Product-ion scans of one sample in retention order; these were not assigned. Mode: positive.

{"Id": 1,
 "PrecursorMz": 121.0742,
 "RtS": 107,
 "mz_array": [90.9473,94.0558,96.9977,98.9505,100.0052,105.0705,107.0127,110.0108,117.9559,121.0746],
 "intensity_array": [6,7,7,10,12,26,6,10,8,100]}

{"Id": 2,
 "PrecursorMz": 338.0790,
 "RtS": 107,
 "mz_array": [144.9888,211.1359,251.0768,253.0274,253.0540,256.0770,285.1138,287.0634,298.2122,303.1207,313.1066,315.0628,331.1153,332.1192],
 "intensity_array": [9,20,11,15,10,13,13,10,10,16,23,100,28,18]}

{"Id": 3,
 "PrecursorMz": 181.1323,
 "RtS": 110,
 "mz_array": [90.9479,113.9587,123.0913,128.9321,138.0647,141.9550,143.9877,148.9774,153.1411,155.1169,157.9743,159.9675,177.9777,181.1317],
 "intensity_array": [30,27,18,14,19,48,15,16,42,21,20,100,30,97]}

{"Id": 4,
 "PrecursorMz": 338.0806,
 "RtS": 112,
 "mz_array": [91.0524,105.0734,139.1040,144.9647,160.9526,181.0220,197.1261,244.0081,245.0112,271.0688,285.0713,315.0656,317.0981,331.1199],
 "intensity_array": [10,12,10,9,9,10,13,10,10,12,9,100,11,27]}

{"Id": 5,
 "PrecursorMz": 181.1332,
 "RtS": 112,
 "mz_array": [90.9432,113.9604,124.9422,125.0703,130.9627,131.9729,135.0968,138.0670,141.9564,153.1346,159.9687,163.0873,177.9746,181.1346],
 "intensity_array": [8,18,8,7,13,12,7,7,57,16,100,8,8,34]}

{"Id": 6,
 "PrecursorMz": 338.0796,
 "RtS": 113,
 "mz_array": [153.0644,187.9986,214.0367,253.0608,269.0753,271.0685,277.2130,285.0400,295.0011,303.1251,313.1054,315.0666,316.0661,331.1204],
 "intensity_array": [30,14,12,12,20,35,12,17,17,15,14,100,29,45]}

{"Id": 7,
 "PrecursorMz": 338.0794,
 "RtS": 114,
 "mz_array": [84.9575,125.0710,208.8837,244.0233,271.0707,272.0890,283.0428,297.0523,313.0723,313.1040,315.0652,316.0653,319.0015,331.1189],
 "intensity_array": [32,12,12,10,27,16,10,20,19,10,100,12,11,29]}

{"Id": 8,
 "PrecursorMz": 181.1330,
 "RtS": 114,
 "mz_array": [89.9411,90.9492,113.9571,136.9518,138.0800,141.9579,151.1284,153.1377,155.1203,159.9675,164.9451,172.0592,177.9791,181.1342],
 "intensity_array": [12,10,13,11,16,54,9,35,21,100,10,9,39,70]}

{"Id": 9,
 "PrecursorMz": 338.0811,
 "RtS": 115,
 "mz_array": [149.0087,154.1201,162.0457,167.1198,179.1136,267.0927,269.0768,271.0765,285.0542,297.0556,303.1114,315.0639,316.0665,331.1118],
 "intensity_array": [13,13,15,20,15,14,20,20,18,17,15,100,33,14]}

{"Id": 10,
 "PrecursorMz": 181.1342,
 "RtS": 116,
 "mz_array": [113.9614,118.9368,125.0781,128.9692,131.9732,139.9658,141.9580,153.1198,153.1378,157.9718,159.9700,168.0651,177.9768,181.1339],
 "intensity_array": [62,14,14,14,29,20,100,14,34,22,87,15,25,40]}

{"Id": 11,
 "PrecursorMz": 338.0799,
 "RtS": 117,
 "mz_array": [102.9735,149.0114,153.0671,155.0244,165.1102,171.9945,216.1072,252.9580,267.0490,285.1415,298.0511,313.0685,315.0643,331.1219],
 "intensity_array": [19,19,21,15,16,16,17,23,21,21,23,21,100,54]}

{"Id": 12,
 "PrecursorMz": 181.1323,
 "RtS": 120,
 "mz_array": [97.9614,99.9460,106.9439,113.9613,115.9791,126.9571,131.9717,141.9587,153.1357,157.9715,159.9690,166.0709,177.9782,181.1300],
 "intensity_array": [16,12,17,21,12,15,25,35,16,25,100,28,26,56]}

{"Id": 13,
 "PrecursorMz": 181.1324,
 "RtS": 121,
 "mz_array": [84.0785,99.9457,113.9613,129.9729,131.9725,135.0921,138.0680,138.0855,141.9565,142.0495,153.1330,157.9733,159.9687,181.1328],
 "intensity_array": [14,17,33,12,43,14,15,12,39,12,37,16,100,86]}

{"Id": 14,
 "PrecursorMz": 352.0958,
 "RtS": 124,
 "mz_array": [144.9595,151.0504,170.9645,172.9738,198.9834,207.0217,209.9627,211.9995,238.9695,285.0851,311.0633,327.1117,329.0786,331.1161],
 "intensity_array": [10,9,9,9,11,9,10,10,9,11,17,9,100,17]}

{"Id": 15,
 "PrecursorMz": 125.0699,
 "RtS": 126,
 "mz_array": [84.0345,84.9595,95.0565,102.9685,106.9417,107.0602,108.0444,125.0701],
 "intensity_array": [4,18,2,3,4,4,4,100]}

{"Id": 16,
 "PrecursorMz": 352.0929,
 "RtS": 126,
 "mz_array": [165.1074,171.0988,178.9729,191.1217,202.9737,204.0960,235.0583,240.9966,257.9929,285.0937,303.0667,327.0835,329.0786,330.0787],
 "intensity_array": [10,9,8,8,9,11,10,10,8,35,8,18,100,12]}

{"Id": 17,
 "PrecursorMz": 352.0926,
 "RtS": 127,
 "mz_array": [129.1102,209.1250,227.0060,227.9756,243.0032,254.0531,259.9807,274.9968,285.0949,327.0792,329.0486,329.0779,330.0761,331.1190],
 "intensity_array": [8,13,9,8,8,11,8,8,10,11,11,100,14,13]}

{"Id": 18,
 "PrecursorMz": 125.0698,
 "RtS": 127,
 "mz_array": [84.9577,85.9603,96.9857,102.9705,107.0568,109.0234,125.0705],
 "intensity_array": [19,4,2,4,3,3,100]}

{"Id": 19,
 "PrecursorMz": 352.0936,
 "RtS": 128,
 "mz_array": [98.0504,211.1464,229.0207,241.0594,241.7539,271.0372,281.0610,287.0292,291.0224,299.0719,311.0692,329.0793,330.0745,331.1160],
 "intensity_array": [12,13,11,11,11,14,31,12,11,10,13,100,22,17]}

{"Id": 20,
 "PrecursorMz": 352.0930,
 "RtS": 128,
 "mz_array": [173.9793,181.0237,182.0721,187.0159,204.0172,211.0128,285.0851,299.0652,303.0989,312.0693,329.0779,330.0393,330.0905,332.0980],
 "intensity_array": [10,7,13,9,8,7,13,13,11,11,100,8,10,8]}

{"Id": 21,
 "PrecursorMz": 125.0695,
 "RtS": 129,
 "mz_array": [82.0625,84.9602,102.9625,103.0505,107.0591,108.0405,109.0252,111.9925,125.0692],
 "intensity_array": [5,11,12,6,9,5,7,12,100]}

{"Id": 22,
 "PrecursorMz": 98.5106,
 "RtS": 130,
 "mz_array": [86.0073,87.0027,90.9471,95.0284,96.0084,97.0038],
 "intensity_array": [13,100,19,12,44,9]}

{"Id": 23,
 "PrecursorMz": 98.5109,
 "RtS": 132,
 "mz_array": [83.0299,87.0030,96.0082,96.0438],
 "intensity_array": [4,100,45,10]}

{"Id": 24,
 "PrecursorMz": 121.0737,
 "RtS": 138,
 "mz_array": [78.9829,84.9292,96.9956,103.0512,105.0583,105.0698,109.0466,113.9686,115.9632,121.0739],
 "intensity_array": [14,9,12,13,9,10,11,12,9,100]}

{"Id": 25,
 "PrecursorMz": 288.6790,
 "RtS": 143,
 "mz_array": [86.0939,109.0769,110.0707,111.0697,116.0679,161.1068,174.0064,178.1311,223.1529,226.0402,251.1479,252.1625,257.1312,277.1086],
 "intensity_array": [19,13,100,16,81,23,16,23,25,17,30,19,15,13]}

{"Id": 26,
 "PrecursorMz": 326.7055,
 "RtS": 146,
 "mz_array": [86.0960,128.1039,130.0462,147.0788,169.1350,185.1651,186.1691,208.9771,213.1597,227.1039,244.1267,244.1548,305.0414,312.1867],
 "intensity_array": [91,14,14,21,48,40,15,15,26,40,100,13,15,13]}

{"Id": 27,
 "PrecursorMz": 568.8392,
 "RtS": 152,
 "mz_array": [86.0916,129.1003,156.0087,197.1268,213.0855,226.1198,230.1122,231.1147,244.1343,245.1142,285.0201,287.0252,329.1852,468.2393],
 "intensity_array": [5,6,10,5,5,24,100,18,6,6,16,6,5,6]}

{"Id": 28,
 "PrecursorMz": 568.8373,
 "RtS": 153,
 "mz_array": [129.1045,133.0574,198.1256,213.0800,226.1207,228.1647,230.1133,231.1106,243.1257,244.1294,295.1429,329.1844,348.7084,371.1922],
 "intensity_array": [10,7,5,5,12,6,100,12,5,5,5,7,5,5]}

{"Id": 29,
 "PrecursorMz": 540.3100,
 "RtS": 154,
 "mz_array": [86.0947,155.1167,183.1129,183.1495,200.1390,201.1438,215.1397,216.1389,228.1322,316.1866,417.7386,418.2369,497.1611,537.2936],
 "intensity_array": [10,11,10,7,70,8,100,16,22,11,11,9,11,8]}

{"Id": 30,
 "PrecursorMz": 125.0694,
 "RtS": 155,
 "mz_array": [84.0436,84.9507,93.9528,96.0648,102.9690,103.0297,105.9188,106.9384,111.0415,123.0547,125.0700],
 "intensity_array": [11,5,8,9,11,7,8,5,7,5,100]}

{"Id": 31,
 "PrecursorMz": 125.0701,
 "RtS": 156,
 "mz_array": [80.0553,97.0748,102.9649,115.9655,125.0694],
 "intensity_array": [4,5,4,4,100]}

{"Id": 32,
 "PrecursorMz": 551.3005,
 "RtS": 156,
 "mz_array": [86.0954,141.0975,200.1402,201.1439,215.1398,228.1385,229.1541,326.2081,327.2114,389.2099,390.2171,437.7361,438.2353,438.7372],
 "intensity_array": [30,8,67,12,23,20,14,38,10,9,8,100,62,10]}

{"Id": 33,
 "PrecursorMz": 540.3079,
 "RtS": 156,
 "mz_array": [86.0955,155.1156,183.1497,200.1385,201.1439,211.1432,215.1386,216.1409,228.1345,308.1956,316.1854,409.2379,417.7372,418.2429],
 "intensity_array": [17,7,8,57,10,7,100,13,19,6,11,6,15,7]}

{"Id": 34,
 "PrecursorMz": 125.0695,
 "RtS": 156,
 "mz_array": [79.0559,84.9594,96.0859,102.9444,106.0450,107.0608,108.0453,108.9114,108.9543,115.0975,125.0703],
 "intensity_array": [8,20,6,3,6,6,5,3,5,4,100]}

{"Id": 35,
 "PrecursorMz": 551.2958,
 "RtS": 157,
 "mz_array": [86.0936,149.0104,155.1192,200.1367,201.1460,211.1460,215.1372,326.2045,368.7194,437.7405,438.2346,438.7368,511.1817,512.1901],
 "intensity_array": [28,11,18,52,19,12,16,47,12,100,61,17,17,12]}

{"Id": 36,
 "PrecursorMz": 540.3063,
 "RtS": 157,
 "mz_array": [86.0937,155.1180,183.1112,183.1524,200.1391,202.1193,215.1383,216.1413,228.1342,308.1983,312.1961,316.1805,391.2364,417.7399],
 "intensity_array": [14,9,14,8,66,5,100,16,20,8,6,5,5,23]}

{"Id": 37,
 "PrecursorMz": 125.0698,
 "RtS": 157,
 "mz_array": [80.0490,84.0423,84.9578,95.0590,97.0757,102.9700,106.9433,109.0260,112.0376,120.9794,125.0690],
 "intensity_array": [7,3,12,5,8,5,5,6,4,4,100]}

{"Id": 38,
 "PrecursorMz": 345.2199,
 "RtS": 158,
 "mz_array": [86.0958,110.0694,111.0704,116.0681,132.1046,208.1109,223.1553,224.1514,229.1513,251.1501,296.1909,305.0458,319.2164,324.2251],
 "intensity_array": [25,57,8,22,9,8,33,8,56,100,10,9,12,10]}

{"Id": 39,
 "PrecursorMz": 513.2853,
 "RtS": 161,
 "mz_array": [120.0784,171.1493,199.1447,209.0913,212.1432,217.1312,227.1025,229.1532,245.1134,246.1194,292.1605,342.1827,455.2657,472.2996],
 "intensity_array": [13,58,19,9,8,12,12,7,100,12,8,7,15,8]}

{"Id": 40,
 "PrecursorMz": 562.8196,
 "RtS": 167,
 "mz_array": [118.0831,171.1472,199.1086,199.1435,217.1307,227.1019,245.1285,292.1661,326.1684,340.6903,342.1767,344.1815,345.1837,405.2113],
 "intensity_array": [42,60,33,49,26,51,17,21,21,24,26,100,34,25]}

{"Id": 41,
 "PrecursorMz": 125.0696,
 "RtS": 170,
 "mz_array": [96.0778,97.0245,97.0723,109.0200,125.0680],
 "intensity_array": [8,10,5,8,100]}

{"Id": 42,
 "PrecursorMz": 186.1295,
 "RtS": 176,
 "mz_array": [75.0252,86.0940,92.0258,114.0875,127.0865,139.0801,145.1035,157.1314,161.0672,163.1150,176.0544,181.1221,182.0835,186.1319],
 "intensity_array": [44,74,24,31,31,31,43,31,61,100,28,30,57,72]}

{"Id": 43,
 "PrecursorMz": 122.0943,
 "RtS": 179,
 "mz_array": [97.9967,99.9466,105.0691,115.0053,122.0913],
 "intensity_array": [9,9,100,8,42]}

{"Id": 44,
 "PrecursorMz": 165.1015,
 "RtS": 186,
 "mz_array": [84.9578,105.0735,117.9590,122.0950,123.0929,133.0773,135.0628,135.0938,137.1140,138.0811,139.1241,143.9959,147.0925,165.1016],
 "intensity_array": [10,5,4,8,10,10,5,5,6,6,8,4,10,100]}

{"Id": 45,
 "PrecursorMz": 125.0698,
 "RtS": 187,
 "mz_array": [82.0632,84.9607,97.0740,98.0764,102.9702,112.0393,113.9862,125.0711],
 "intensity_array": [10,18,11,9,7,9,7,100]}

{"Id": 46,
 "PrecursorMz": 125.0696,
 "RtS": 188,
 "mz_array": [83.0394,84.9576,95.0126,95.0580,97.0694,102.9773,120.9810,125.0695],
 "intensity_array": [7,3,10,4,4,6,5,100]}

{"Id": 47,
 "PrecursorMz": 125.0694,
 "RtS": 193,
 "mz_array": [84.0435,84.9575,97.0726,107.0698,108.0442,125.0691],
 "intensity_array": [3,18,5,6,5,100]}

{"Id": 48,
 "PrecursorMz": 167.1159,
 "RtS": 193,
 "mz_array": [84.9594,122.0900,125.0702,125.9843,136.0542,138.1181,139.0883,139.1227,149.1071,151.1385,152.0698,155.0699,160.0282,167.1165],
 "intensity_array": [44,11,19,10,13,11,12,35,22,14,10,10,11,100]}

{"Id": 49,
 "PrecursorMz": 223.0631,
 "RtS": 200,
 "mz_array": [93.0328,135.0910,149.0200,155.0193,159.9719,176.0749,178.9694,190.0199,199.0728,207.0292,209.0025,209.0193,212.0655,223.0654],
 "intensity_array": [9,9,9,9,9,9,15,9,10,19,13,15,11,100]}

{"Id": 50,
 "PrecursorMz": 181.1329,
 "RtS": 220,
 "mz_array": [84.9602,97.0753,109.0799,110.0689,134.0602,141.9555,153.1303,154.1465,159.9680,165.0899,166.0846,169.0495,177.9832,181.1312],
 "intensity_array": [29,18,22,20,18,24,51,26,30,18,24,23,19,100]}

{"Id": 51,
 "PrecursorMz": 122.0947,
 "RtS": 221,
 "mz_array": [105.0670,106.0720,110.5279,122.0949],
 "intensity_array": [100,9,5,16]}

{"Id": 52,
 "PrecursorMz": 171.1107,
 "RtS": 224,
 "mz_array": [99.0645,125.1471,131.9322,142.1090,143.1134,161.0634,171.1099],
 "intensity_array": [11,20,11,11,9,9,100]}

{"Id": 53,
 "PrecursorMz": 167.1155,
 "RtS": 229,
 "mz_array": [84.9605,120.9792,123.0856,125.0684,136.0518,137.1063,139.1239,143.9987,145.0562,148.0770,149.0695,149.1045,151.0667,167.1180],
 "intensity_array": [10,6,11,6,6,12,6,9,8,11,6,7,6,100]}

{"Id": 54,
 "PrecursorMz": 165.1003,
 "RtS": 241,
 "mz_array": [84.9576,102.9709,108.0393,120.0746,122.0805,123.0896,125.0701,125.9876,135.0894,136.0706,145.0617,148.0929,152.0450,165.1021],
 "intensity_array": [16,10,14,11,11,10,9,11,12,11,12,10,10,100]}

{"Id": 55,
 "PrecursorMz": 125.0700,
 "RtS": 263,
 "mz_array": [81.0286,84.9584,93.0211,95.0590,96.0646,102.9591,102.9687,110.0339,120.9781,125.0685],
 "intensity_array": [3,22,7,5,5,4,4,5,7,100]}

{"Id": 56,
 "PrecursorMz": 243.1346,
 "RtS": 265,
 "mz_array": [120.0818,121.0768,123.0775,130.0639,148.9783,153.0596,153.1353,154.0736,202.0144,211.1419,218.1311,228.0667,230.0874,243.1350],
 "intensity_array": [18,8,9,10,11,8,7,9,8,7,9,11,11,100]}

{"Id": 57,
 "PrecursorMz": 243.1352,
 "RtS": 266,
 "mz_array": [93.0695,98.0582,117.1186,120.0805,130.0633,172.1059,181.0940,212.1458,218.8307,223.0101,223.1552,228.1153,230.1164,243.1358],
 "intensity_array": [5,16,8,26,7,9,5,7,9,7,8,5,10,100]}

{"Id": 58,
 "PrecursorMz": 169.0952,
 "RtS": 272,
 "mz_array": [86.0946,86.9646,98.0931,109.0710,121.0749,125.0670,137.0382,162.0065,167.1209,169.0975],
 "intensity_array": [7,11,6,4,11,10,10,7,6,100]}

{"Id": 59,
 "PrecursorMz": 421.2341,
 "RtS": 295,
 "mz_array": [131.0068,178.0079,211.1370,221.0537,240.0980,274.0740,278.9680,294.0091,303.1173,321.1449,323.1495,354.6663,402.1316,421.2317],
 "intensity_array": [5,3,4,5,4,4,4,4,5,14,3,4,4,100]}

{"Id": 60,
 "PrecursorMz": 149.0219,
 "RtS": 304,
 "mz_array": [79.0666,114.9725,116.9704,121.0128,121.0396,122.0275,124.9894,130.9995,149.0221],
 "intensity_array": [16,5,13,6,11,7,6,14,100]}

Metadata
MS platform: maXis 4G
Study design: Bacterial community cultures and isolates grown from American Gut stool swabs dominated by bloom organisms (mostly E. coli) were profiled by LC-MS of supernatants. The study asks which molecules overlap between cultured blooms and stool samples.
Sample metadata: run type: blank
Project: AMG Bloom Attack
